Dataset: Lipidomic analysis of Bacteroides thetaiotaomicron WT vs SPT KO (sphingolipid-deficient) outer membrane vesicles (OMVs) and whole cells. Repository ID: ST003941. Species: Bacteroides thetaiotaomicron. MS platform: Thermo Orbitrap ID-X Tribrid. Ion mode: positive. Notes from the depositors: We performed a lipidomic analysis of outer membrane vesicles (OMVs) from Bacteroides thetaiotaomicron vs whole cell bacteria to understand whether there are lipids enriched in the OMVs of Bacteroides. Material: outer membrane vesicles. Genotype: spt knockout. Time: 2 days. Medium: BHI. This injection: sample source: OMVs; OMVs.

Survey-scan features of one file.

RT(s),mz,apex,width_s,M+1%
23,444.264,7.5e4,2,49
25,265.239,1.8e5,2,-
25,289.176,6.6e4,2,-
26,426.207,1.1e5,2,-
26,894.362,1.2e5,2,-
26,860.366,1.0e5,2,-
27,232.897,3.5e5,1,-
27,382.767,3.2e5,1,-
27,266.850,2.3e5,1,-
27,264.853,2.2e5,1,-
27,206.894,1.8e5,1,-
27,208.891,1.1e5,1,-
27,914.335,8.3e4,2,-
28,755.669,3.7e5,1,-
28,759.663,3.5e5,1,-
28,752.711,2.9e5,2,-
28,771.571,2.8e5,1,-
28,776.526,2.7e5,1,-
28,750.714,2.6e5,2,-
28,758.628,2.5e5,1,-
28,766.616,2.3e5,1,-
28,754.708,2.3e5,2,-
28,763.583,2.3e5,1,-
28,761.660,2.0e5,1,-
28,753.672,2.0e5,1,-
28,902.354,1.8e5,2,-
28,788.506,1.6e5,1,-
28,783.551,1.4e5,1,-
28,543.656,1.3e5,1,-
28,773.568,1.3e5,1,-
28,790.503,1.2e5,1,-
28,786.509,1.1e5,1,-
28,778.523,1.1e5,1,-
28,778.595,1.1e5,1,-
28,781.554,1.1e5,1,-
28,768.613,1.0e5,1,-
28,776.598,1.0e5,1,-
28,745.758,9.2e4,2,-
28,601.615,8.9e4,1,-
28,541.659,8.7e4,1,-
28,763.657,8.3e4,2,-
28,792.500,7.8e4,1,-
28,789.468,7.2e4,1,-
28,784.512,6.4e4,1,-
28,787.545,6.0e4,1,-
28,779.557,5.7e4,1,-
28,229.118,5.2e4,2,-
29,235.119,1.2e5,2,-
30,254.161,1.1e5,4,-
30,289.089,5.3e4,3,-
35,288.203,1.3e5,3,12
37,415.254,3.4e5,1,16
37,578.338,3.3e5,2,26
37,371.228,2.7e5,2,-
37,344.228,2.6e5,2,-
37,239.149,2.2e5,2,-
37,636.344,2.1e5,2,27
37,533.287,2.1e5,2,28
37,377.142,2.1e5,2,-
37,421.168,2.0e5,2,-
37,459.280,1.9e5,1,20
37,446.260,1.9e5,1,-
37,283.175,1.8e5,2,-
37,327.201,1.7e5,2,-
37,262.201,1.6e5,2,-
37,518.281,1.4e5,2,-
37,474.255,1.4e5,1,17
37,402.233,1.1e5,1,-
37,333.116,1.1e5,2,-
37,444.244,1.0e5,2,16
37,481.262,1.0e5,1,-
37,562.307,9.5e4,2,23
37,400.218,9.3e4,2,-
37,622.365,8.8e4,2,40
37,261.131,8.7e4,2,-
37,430.228,8.2e4,1,-
37,328.160,8.1e4,2,-
37,262.165,7.8e4,2,-
37,270.192,7.7e4,2,-
37,317.121,7.5e4,1,-
37,355.160,7.0e4,2,-
37,437.236,6.7e4,1,-
37,525.288,6.4e4,2,25
37,304.177,6.1e4,2,-
37,300.202,5.9e4,1,-
37,503.306,5.6e4,2,-
37,606.333,5.5e4,2,-
37,393.210,5.4e4,1,-
37,322.259,5.3e4,2,-
37,550.343,5.3e4,2,-
37,443.212,5.2e4,1,-
38,652.412,3.4e5,2,27
38,294.227,1.4e5,2,16
38,488.270,1.4e5,2,23
38,244.154,1.2e5,2,-
38,320.243,1.1e5,2,-
38,532.297,9.8e4,2,26
38,222.112,6.2e4,91,-
38,326.709,5.3e4,1,-
38,302.233,5.3e4,2,-
